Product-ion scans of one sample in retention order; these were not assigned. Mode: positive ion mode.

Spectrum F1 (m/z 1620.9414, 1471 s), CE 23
strong (>30%): 202.0781
medium (5-30%): 156.4339 181.9919 189.7123 228.4316 274.7068 297.1422 459.0255 472.3454 506.2249 519.3005 645.1852 1010.4561 1175.5671 1337.5726 1382.0131

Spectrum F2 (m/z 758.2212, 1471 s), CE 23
strong (>30%): 202.0779 281.0507 299.0618 355.0695 415.0366 429.0888 503.1070
medium (5-30%): 80.9480 113.9419 149.0451 192.9952 221.0849 228.9688 236.1290 239.0953 295.1039 341.0180 359.0296 443.8322 568.4182 751.8736 758.2237

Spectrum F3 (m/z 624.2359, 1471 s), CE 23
strong (>30%): 202.0780
medium (5-30%): 92.0248 114.9099 121.0260 125.0995 171.8033 203.0848 228.9570 231.1365

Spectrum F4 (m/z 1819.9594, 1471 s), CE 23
strong (>30%): 202.0780
medium (5-30%): 167.1361 175.4132 342.1525 445.1537 792.3253

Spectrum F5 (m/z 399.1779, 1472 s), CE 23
strong (>30%): 399.1777
medium (5-30%): 202.0777
weak (<5%): 117.0129 280.9532 357.6669

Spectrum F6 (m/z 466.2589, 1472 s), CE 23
strong (>30%): 202.0779
medium (5-30%): 75.8970 91.0087 103.0665 152.1304 203.0840 205.7711 249.0741 335.2488

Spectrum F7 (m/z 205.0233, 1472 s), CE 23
strong (>30%): 202.0779 205.0232
medium (5-30%): 88.9782 130.9118 203.0822

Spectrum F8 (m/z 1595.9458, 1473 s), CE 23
strong (>30%): 155.8641 288.5855 383.8625 482.8528 496.3386 630.0557 674.2676 772.6921 803.7428

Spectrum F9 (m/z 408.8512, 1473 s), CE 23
strong (>30%): 53.5898 81.4787 126.2228 127.6161 232.7618

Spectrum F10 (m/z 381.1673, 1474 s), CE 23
strong (>30%): 381.1670
medium (5-30%): 80.9479 177.1048 193.9307 197.9313
weak (<5%): 74.9386 334.9389

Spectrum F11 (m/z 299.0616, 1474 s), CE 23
strong (>30%): 127.0069 161.9777 225.1279 228.9697 271.1268 272.0041 299.0629

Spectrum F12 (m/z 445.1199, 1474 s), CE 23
strong (>30%): 50.0222 66.9029 131.1152 233.9314

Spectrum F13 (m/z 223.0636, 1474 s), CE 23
strong (>30%): 223.0638
medium (5-30%): 53.9444 115.9771 124.0851 143.9692

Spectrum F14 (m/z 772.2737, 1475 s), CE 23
strong (>30%): 80.9479 149.9715 185.0335 185.9547 228.9673 564.4484 613.4086 726.5039

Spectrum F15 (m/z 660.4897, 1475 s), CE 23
strong (>30%): 117.0016 122.0226 213.7492 232.9334

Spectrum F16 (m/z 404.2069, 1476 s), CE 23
strong (>30%): 52.0339 61.9864 63.9049 84.0545 191.9467 247.1087 257.0478 257.8817 299.7506

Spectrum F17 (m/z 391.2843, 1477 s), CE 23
strong (>30%): 80.0774 138.1092 180.0227 222.2434 262.0441

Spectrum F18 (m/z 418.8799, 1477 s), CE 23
strong (>30%): 77.7322 109.7172 185.3187 200.5345 202.0659 202.0893 248.2912

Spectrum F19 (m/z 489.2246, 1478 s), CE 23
strong (>30%): 489.2244
medium (5-30%): 58.9631 79.0522 93.9823 118.9184 396.1400 433.2417

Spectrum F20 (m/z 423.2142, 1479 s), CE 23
strong (>30%): 423.2139
medium (5-30%): 61.8960 228.9665 396.0186

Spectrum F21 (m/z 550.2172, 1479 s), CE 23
strong (>30%): 66.9069 155.9647 190.9538 202.0894 228.9667 326.0776 408.4088 500.3455

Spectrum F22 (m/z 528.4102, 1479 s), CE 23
strong (>30%): 146.1896 159.9327 168.0650 202.0892 271.1110

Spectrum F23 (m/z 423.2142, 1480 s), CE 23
strong (>30%): 76.0775 103.0836 133.8629 147.9608 157.0269 202.0892 375.0710 402.6573

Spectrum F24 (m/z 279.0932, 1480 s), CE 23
strong (>30%): 279.0930
medium (5-30%): 130.1369
weak (<5%): 83.9438 248.9686

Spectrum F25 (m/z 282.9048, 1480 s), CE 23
strong (>30%): 64.9387 72.9217 88.9782 101.9109 205.1969 216.0808 228.2793 228.9704 237.0895 259.2546

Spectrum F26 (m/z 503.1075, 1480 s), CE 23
strong (>30%): 149.0452 202.0659 281.0511 299.0620 415.0387
medium (5-30%): 63.0231 88.9930 228.9728

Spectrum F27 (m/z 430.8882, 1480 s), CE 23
strong (>30%): 202.0892 293.2617 302.9794 359.0265 360.0280 361.0275

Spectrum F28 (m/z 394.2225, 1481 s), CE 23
strong (>30%): 77.0022 181.0006 202.0893 225.0847 228.9595 256.2801 267.0002 363.7892

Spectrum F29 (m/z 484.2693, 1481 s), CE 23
strong (>30%): 228.9622 240.1753 264.8855 330.7113 484.2738

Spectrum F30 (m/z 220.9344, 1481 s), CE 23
strong (>30%): 90.9768 152.9696
medium (5-30%): 58.9518

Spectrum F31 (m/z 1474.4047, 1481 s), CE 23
strong (>30%): 160.6222 268.7741 643.3287 896.4101

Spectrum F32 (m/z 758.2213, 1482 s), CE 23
strong (>30%): 281.0510 299.0617 355.0706 359.0273 415.0364 429.0887 503.1076
medium (5-30%): 80.9480 98.0078 145.9744 149.0450 167.0558 185.9563 197.2191 202.0892 221.0845 225.0432 228.9667 239.0951 295.1024 341.0185 385.2469
weak (<5%): 750.0170

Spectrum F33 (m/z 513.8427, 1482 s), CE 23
strong (>30%): 94.0476 136.9001 140.8229 202.0893 228.9638 256.2079 261.7731 291.7153

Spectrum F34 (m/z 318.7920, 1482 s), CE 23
strong (>30%): 51.6655 75.9815 82.6796 87.5834 89.7639 90.2997 91.0879 149.4367 185.6227 244.5993

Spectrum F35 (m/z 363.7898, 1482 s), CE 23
strong (>30%): 53.8934 202.0894 228.9644 340.3665 351.9773

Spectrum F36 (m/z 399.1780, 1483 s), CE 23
strong (>30%): 399.1776
weak (<5%): 59.0793 91.9620 185.7928 228.9627

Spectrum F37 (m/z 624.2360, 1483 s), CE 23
strong (>30%): 157.1279 178.9264 197.8175 214.2175

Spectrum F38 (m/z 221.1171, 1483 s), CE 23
strong (>30%): 221.1171
medium (5-30%): 90.9766 165.0550
weak (<5%): 76.0921 175.8954 211.1929

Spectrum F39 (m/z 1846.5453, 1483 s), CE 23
strong (>30%): 164.9532 202.0892 236.7663 260.7820 289.3313 344.6767 731.0634 1191.3628 1224.0271 1748.9447

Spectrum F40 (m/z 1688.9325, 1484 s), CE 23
strong (>30%): 202.0892 230.0014 398.2694 1201.0321 1422.6448

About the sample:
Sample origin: Homo sapiens
Mass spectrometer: Thermo Orbitrap Exploris 240
Strain: HFF-hTERT fibroblasts
Material: cultured fibroblast cells
Time: 48 hours post infection
Treatment: mock infection
Run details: infection status: Uninfected
Title: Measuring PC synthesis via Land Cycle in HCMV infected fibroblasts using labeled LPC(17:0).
